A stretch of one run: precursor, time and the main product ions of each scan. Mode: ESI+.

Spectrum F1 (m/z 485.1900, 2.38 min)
189.042	36
219.059	51
220.096	29
242.979	27
251.078	50
263.085	63
289.092	76
298.837	27
307.105	44
308.108	41
336.043	50
351.130	52
395.159	203
427.851	32
439.184	999
440.187	232
441.190	63
459.278	28

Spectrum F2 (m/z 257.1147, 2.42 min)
82.983	32
123.038	41
138.049	33
142.059	40
160.056	225
167.069	69
182.069	319
189.078	60
204.082	98
204.888	37
226.096	66
235.104	98
237.228	34
239.145	185
240.150	39
240.178	32
244.094	42
257.114	999

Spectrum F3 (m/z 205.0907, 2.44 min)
126.044	11
139.048	11
145.021	8
152.059	9
161.064	156
162.065	7
163.029	11
174.070	19
183.077	301
184.079	14
189.042	43
205.091	999

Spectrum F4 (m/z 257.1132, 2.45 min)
89.061	38
137.012	161
160.060	76
163.035	118
167.062	112
175.064	150
182.070	147
189.079	159
195.127	74
197.031	159
202.107	247
204.082	257
205.095	86
207.049	95
226.098	116
239.152	247
252.079	49
257.116	999

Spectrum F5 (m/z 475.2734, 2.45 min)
89.058	108
133.086	401
145.083	109
163.096	145
189.115	134
195.120	110
233.138	110
287.039	149
287.113	127
353.107	146
370.217	140
371.224	157
414.179	155
416.329	123
429.281	138
432.439	116
473.312	138
475.273	999

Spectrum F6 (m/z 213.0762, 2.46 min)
114.976	66
132.956	42
138.032	371
147.037	176
156.035	106
160.047	127
182.139	97
191.061	85
196.926	70
198.141	170
204.018	92
204.073	96
205.017	239
213.077	999

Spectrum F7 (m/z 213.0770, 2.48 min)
117.971	243
138.030	321
141.078	382
147.034	169
147.988	293
154.128	122
160.046	282
176.977	243
177.007	235
178.994	243
179.999	224
195.088	362
196.096	208
203.001	288
205.020	260
206.021	194
213.077	999

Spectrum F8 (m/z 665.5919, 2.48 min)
161.065	37
183.078	128
184.074	36
205.063	47
205.090	999
206.095	89
232.056	38
233.071	38
287.060	32
321.117	40
322.124	35
409.177	38
423.906	42
425.887	33
430.162	31
480.144	41
662.944	41
663.263	57

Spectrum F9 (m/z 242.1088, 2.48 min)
87.081	22
139.052	20
145.019	17
154.059	35
167.066	47
176.072	91
189.054	22
198.079	18
205.043	17
207.051	28
211.087	23
215.066	23
219.050	41
220.095	176
220.937	19
224.126	17
237.064	34
242.109	999

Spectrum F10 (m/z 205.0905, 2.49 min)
100.994	36
124.996	39
139.048	34
148.056	33
161.063	84
169.083	18
170.964	26
177.039	17
181.036	37
182.078	33
183.079	389
184.077	30
187.025	18
187.137	8
189.037	11
193.120	9
205.091	999

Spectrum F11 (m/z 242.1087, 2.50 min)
80.947	23
95.051	33
145.025	20
145.052	30
148.075	24
174.076	20
176.066	47
187.032	22
189.048	26
198.084	40
201.043	20
206.020	22
207.053	33
209.107	33
220.096	265
220.944	20
233.063	23
242.110	999

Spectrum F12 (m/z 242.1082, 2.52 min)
145.053	48
152.061	71
154.057	91
167.066	275
176.067	65
183.100	48
189.076	65
193.941	41
195.100	35
196.081	108
196.902	39
198.082	48
207.051	32
220.098	192
222.058	42
225.146	38
225.946	34
242.108	999

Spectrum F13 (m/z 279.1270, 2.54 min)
86.102	73
150.014	44
160.060	58
161.060	46
166.088	91
167.066	72
182.070	73
189.077	108
199.086	49
201.041	60
204.076	64
226.097	67
235.104	40
237.063	45
242.172	40
248.105	49
257.117	88
279.129	999

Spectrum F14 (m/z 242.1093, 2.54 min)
83.071	81
145.056	78
152.064	73
155.069	65
157.082	74
167.065	427
174.069	74
176.068	85
189.076	77
198.143	51
202.108	37
205.022	31
207.132	17
220.093	130
228.126	58
233.067	43
236.047	39
242.109	999

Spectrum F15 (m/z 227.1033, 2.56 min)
89.063	6
161.064	37
163.028	12
177.119	6
181.045	11
183.077	84
189.041	33
196.081	5
205.091	161
206.106	8
207.055	31
225.067	12
227.103	999

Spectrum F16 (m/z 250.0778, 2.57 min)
97.029	109
98.974	100
107.051	386
110.012	127
163.052	101
181.036	109
183.004	198
184.055	130
194.047	107
202.067	130
209.016	102
212.916	118
219.013	274
221.050	235
232.092	119
237.026	120
241.072	144
250.078	999

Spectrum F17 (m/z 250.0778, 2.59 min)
101.063	198
108.055	188
170.997	71
184.052	278
189.005	140
193.061	824
202.060	214
219.019	159
222.092	48
223.063	177
229.065	330
237.026	325
250.078	999

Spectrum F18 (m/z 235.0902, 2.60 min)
98.974	86
112.019	84
169.039	90
174.925	84
178.998	99
180.001	90
182.066	74
191.054	90
198.933	120
207.047	108
211.010	68
219.056	64
219.206	64
235.092	999

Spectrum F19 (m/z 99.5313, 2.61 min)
88.025	999

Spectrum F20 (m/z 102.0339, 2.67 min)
88.022	118
88.525	405
88.552	464
91.544	437
97.029	697
99.533	999

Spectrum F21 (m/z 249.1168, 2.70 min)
130.048	8
133.089	11
139.052	11
152.057	13
161.063	41
183.076	59
189.041	24
190.043	8
204.078	10
205.091	98
207.053	57
216.075	11
218.101	38
225.063	15
227.103	231
228.114	9
233.069	61
249.117	999

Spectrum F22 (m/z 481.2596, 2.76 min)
113.070	47
173.093	48
232.132	40
233.075	39
259.182	50
268.079	46
383.055	45
399.918	62
417.048	52
421.210	39
422.360	54
437.511	75
437.695	78
442.135	57
462.850	40
463.241	47
479.216	42
481.262	999

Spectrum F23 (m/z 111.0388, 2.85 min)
90.527	426
97.030	326
98.513	187
99.509	259
99.532	999
101.301	58
102.530	272
108.538	350

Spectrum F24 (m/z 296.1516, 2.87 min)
123.114	38
133.083	21
134.088	22
147.104	27
181.050	25
185.040	22
185.080	22
193.069	63
199.094	23
202.107	49
219.080	21
251.118	27
255.085	23
263.115	28
271.124	23
286.149	24
294.146	58
296.151	999

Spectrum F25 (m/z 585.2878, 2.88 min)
235.045	14
251.125	14
253.172	18
269.030	17
296.142	16
315.128	18
323.097	20
339.389	19
406.077	14
413.703	20
484.978	15
494.137	17
540.168	18
554.279	17
578.278	20
579.351	15
583.290	148
585.289	999

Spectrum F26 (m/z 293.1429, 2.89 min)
157.086	90
163.026	44
165.049	48
183.074	40
184.132	41
189.044	94
196.082	72
210.115	47
227.106	71
231.057	44
233.071	92
240.110	66
249.119	67
271.136	170
280.060	53
282.059	39
291.129	64
293.142	999

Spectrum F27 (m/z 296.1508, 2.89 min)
118.947	64
123.119	217
139.060	97
146.993	83
159.069	107
159.088	138
174.001	144
202.095	113
207.038	70
212.919	89
217.168	128
231.064	99
249.146	184
270.936	76
274.126	100
276.923	80
279.236	76
296.152	999

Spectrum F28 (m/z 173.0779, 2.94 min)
114.089	121
116.996	79
156.972	177
173.077	999

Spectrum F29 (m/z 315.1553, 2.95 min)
89.060	65
133.086	62
174.073	26
177.111	35
188.104	23
189.044	36
196.087	29
205.086	24
207.052	29
218.100	44
233.070	46
240.113	48
249.115	43
251.083	32
262.123	26
277.094	94
293.142	90
315.157	999

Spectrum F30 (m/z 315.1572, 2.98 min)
157.082	313
174.902	251
177.009	305
181.047	356
189.044	302
215.067	270
222.158	313
229.139	428
237.023	305
240.108	302
253.179	284
264.909	266
267.911	363
280.899	485
295.908	338
297.131	248
298.876	237
315.154	999

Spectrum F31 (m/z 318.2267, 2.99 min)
111.115	44
133.090	87
139.109	29
168.115	45
177.110	61
195.116	37
216.080	34
221.114	33
229.144	586
230.148	126
267.137	29
271.918	38
272.123	38
272.925	33
281.172	27
303.065	33
305.093	42
318.228	999

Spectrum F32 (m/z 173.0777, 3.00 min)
119.991	79
131.935	95
154.957	119
156.963	129
173.079	999

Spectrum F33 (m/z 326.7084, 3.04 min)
89.059	880
113.079	509
122.045	480
123.116	920
131.068	524
133.087	999
134.095	618
160.082	554
177.112	692
202.113	816
219.053	504
222.068	564
227.093	687
283.184	658
297.097	895
305.112	549
318.208	732
325.171	757

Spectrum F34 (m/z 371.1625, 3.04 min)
87.040	269
131.069	188
177.105	261
191.142	364
196.114	217
233.072	276
251.086	225
252.080	300
257.150	249
267.095	266
277.112	283
336.829	217
337.165	220
343.947	235
348.159	999
348.707	269
353.048	190
369.136	203

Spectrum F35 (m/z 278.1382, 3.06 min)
109.068	179
157.146	214
163.029	232
170.015	227
205.082	206
209.027	131
218.099	256
234.966	305
247.078	203
249.100	35
256.110	379
259.109	198
265.083	232
270.125	112
270.931	168
278.137	999

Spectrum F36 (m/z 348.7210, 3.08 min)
89.061	583
107.072	63
131.070	83
133.086	999
134.089	77
144.076	90
155.099	39
166.094	125
177.111	472
178.114	45
188.102	63
199.124	104
221.138	152
265.165	80
283.175	125
327.200	49
340.206	149
340.714	72

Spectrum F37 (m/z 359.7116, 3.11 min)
89.061	460
133.087	842
143.101	219
157.085	209
166.091	418
177.112	319
188.102	999
199.175	192
210.116	406
227.055	385
233.062	305
245.072	271
251.083	530
262.123	224
263.073	236
281.089	291
337.171	490
351.202	479

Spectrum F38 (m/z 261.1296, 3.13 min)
114.055	29
139.048	24
174.074	39
183.074	35
187.023	25
191.992	27
195.056	25
215.056	41
218.094	77
218.790	30
222.065	33
233.070	24
234.065	44
240.089	30
245.066	33
251.079	27
259.113	34
261.131	999

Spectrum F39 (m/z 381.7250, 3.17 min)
89.062	667
133.088	794
144.078	198
155.098	229
161.064	196
177.113	515
188.104	307
207.057	258
221.068	187
221.139	343
233.069	304
254.143	223
283.178	299
284.138	207
321.124	262
359.183	209
373.211	999
373.711	251

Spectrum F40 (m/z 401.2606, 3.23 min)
89.061	497
102.070	199
133.085	999
177.113	569
186.120	150
188.099	234
221.136	158
232.128	529
233.071	263
254.145	332
262.118	260
265.165	153
351.188	165
381.715	344
384.244	165
393.246	147
395.230	302
395.729	310

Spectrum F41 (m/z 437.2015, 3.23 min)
89.059	103
177.102	113
188.072	72
233.068	196
251.079	152
277.095	81
278.110	82
284.181	97
303.110	152
348.162	85
363.155	74
378.990	87
403.210	311
403.712	282
414.197	999
414.702	386
415.196	150
420.235	78

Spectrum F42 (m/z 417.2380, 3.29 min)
89.059	531
133.084	886
143.069	367
143.115	285
144.079	421
166.086	347
167.071	546
177.114	429
202.146	367
247.129	289
261.128	414
264.083	379
310.179	300
311.907	340
328.116	328
351.862	367
382.131	320
417.240	999

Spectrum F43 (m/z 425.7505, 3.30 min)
87.045	39
89.060	715
102.068	69
117.091	53
124.081	73
131.070	40
133.086	999
134.089	38
146.095	41
155.099	133
164.104	52
175.098	48
177.112	707
199.126	187
221.138	235
243.150	51
265.164	53
283.173	74

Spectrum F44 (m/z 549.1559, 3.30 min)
129.101	135
151.032	156
181.054	132
189.087	122
191.072	144
251.075	174
366.999	144
378.161	125
422.187	145
444.183	125
447.227	165
458.724	232
464.537	122
517.201	176
526.990	115
527.212	130
547.350	150
549.158	999

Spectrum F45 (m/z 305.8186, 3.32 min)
161.071	60
161.129	59
163.028	97
174.073	74
175.081	81
189.042	133
205.091	65
218.096	209
225.069	72
233.069	238
240.107	63
249.112	86
251.083	154
277.097	135
284.142	160
295.104	90
304.209	58
305.819	999

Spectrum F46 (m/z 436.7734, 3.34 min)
108.100	172
133.120	999
146.134	142
177.157	208
178.165	169
187.147	145
221.199	158
241.931	192
279.133	181
306.254	158
320.962	155
321.246	235
327.286	331
349.705	155
399.953	158
417.342	150
423.293	163
427.293	156

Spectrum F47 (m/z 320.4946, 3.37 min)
133.118	331
161.107	430
189.094	465
196.138	439
205.155	202
207.110	414
218.153	243
233.131	782
240.176	630
251.147	999
259.148	185
262.192	453
271.196	384
277.166	911
284.225	177
293.222	171
295.167	174
303.188	301

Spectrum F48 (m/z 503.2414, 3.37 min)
189.093	154
207.110	138
233.129	304
240.177	125
251.146	304
259.152	75
277.168	220
348.248	118
414.316	74
436.328	121
458.346	156
469.372	443
469.873	180
470.375	114
472.378	203
480.366	999
480.867	450
481.378	96

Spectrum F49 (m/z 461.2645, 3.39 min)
89.059	999
133.086	623
157.046	225
175.120	213
177.107	350
178.111	219
232.130	233
254.141	183
265.174	287
283.173	279
285.172	215
309.226	205
369.428	225
382.216	183
406.842	261
418.139	179
425.225	205
430.852	191

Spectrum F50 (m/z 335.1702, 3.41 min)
89.059	108
133.087	118
161.070	59
177.117	60
183.114	52
187.025	58
189.043	125
207.052	99
219.075	103
220.091	52
233.069	161
240.108	77
251.077	81
262.126	131
266.086	60
277.093	198
333.063	773
335.170	999

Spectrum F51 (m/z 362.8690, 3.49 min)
89.061	776
133.085	922
152.059	233
174.071	291
177.110	578
189.045	554
196.082	417
207.056	365
218.099	882
221.140	234
233.069	999
240.112	617
251.080	715
262.122	353
271.131	342
277.093	557
283.171	331
284.140	429

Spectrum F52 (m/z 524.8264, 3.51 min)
89.060	999
115.076	155
131.074	161
133.086	490
177.056	146
177.109	386
188.105	162
199.149	151
209.107	153
210.122	201
221.142	180
283.180	150
331.169	149
361.994	145
482.364	136
507.509	138
511.840	140
523.308	979

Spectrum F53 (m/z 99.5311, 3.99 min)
79.020	593
82.021	193
88.024	999
97.007	209
97.030	228

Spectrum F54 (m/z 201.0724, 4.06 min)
159.975	98
174.979	319
177.979	316
184.971	211
199.079	296
201.074	999

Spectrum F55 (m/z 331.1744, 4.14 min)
93.069	297
103.075	237
137.082	283
142.130	297
169.090	420
170.050	999
184.157	559
213.090	234
237.047	254
266.887	391
273.873	285
276.900	243
305.921	285
310.908	263
319.140	320
322.664	260
329.289	231
331.172	705

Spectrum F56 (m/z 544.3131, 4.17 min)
103.075	326
117.091	125
129.088	97
133.083	108
147.101	156
177.110	96
199.102	79
277.098	101
387.200	175
407.705	85
419.366	95
506.261	97
507.512	93
520.178	81
525.102	116
541.831	96
542.332	201
544.314	999

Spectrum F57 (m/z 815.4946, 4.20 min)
121.063	127
174.065	64
205.093	61
207.057	47
219.129	50
262.118	46
263.077	62
397.117	57
656.708	62
755.696	73
769.693	52
779.929	47
784.897	85
787.933	65
792.691	60
803.195	49
811.553	61
815.498	999

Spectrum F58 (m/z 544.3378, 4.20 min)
133.084	999
147.100	496
171.089	388
177.112	410
189.045	444
233.068	428
251.082	478
277.096	406
308.160	416
317.159	394
321.124	403
342.121	469
425.229	394
528.280	453
533.793	391
533.976	583
534.235	496
539.792	574

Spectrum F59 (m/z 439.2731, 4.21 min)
103.074	934
117.091	999
118.094	275
133.101	272
147.099	334
151.089	272
162.120	255
174.137	306
177.113	297
191.053	320
195.110	306
202.124	317
209.133	289
265.147	255
270.915	323
275.178	263
367.869	291
387.260	277

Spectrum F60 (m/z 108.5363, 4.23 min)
87.004	934
88.026	728
89.960	616
96.010	308
97.028	999

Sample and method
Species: Homo sapiens
Instrument: maXis
Clinical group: healthy
Material: facial skin swab
Extract: ethanol-water 1:1
Method: C18 reverse phase, ESI positive, maXis
Dataset: Shiseido skin samples
Keywords: skin, beauty products
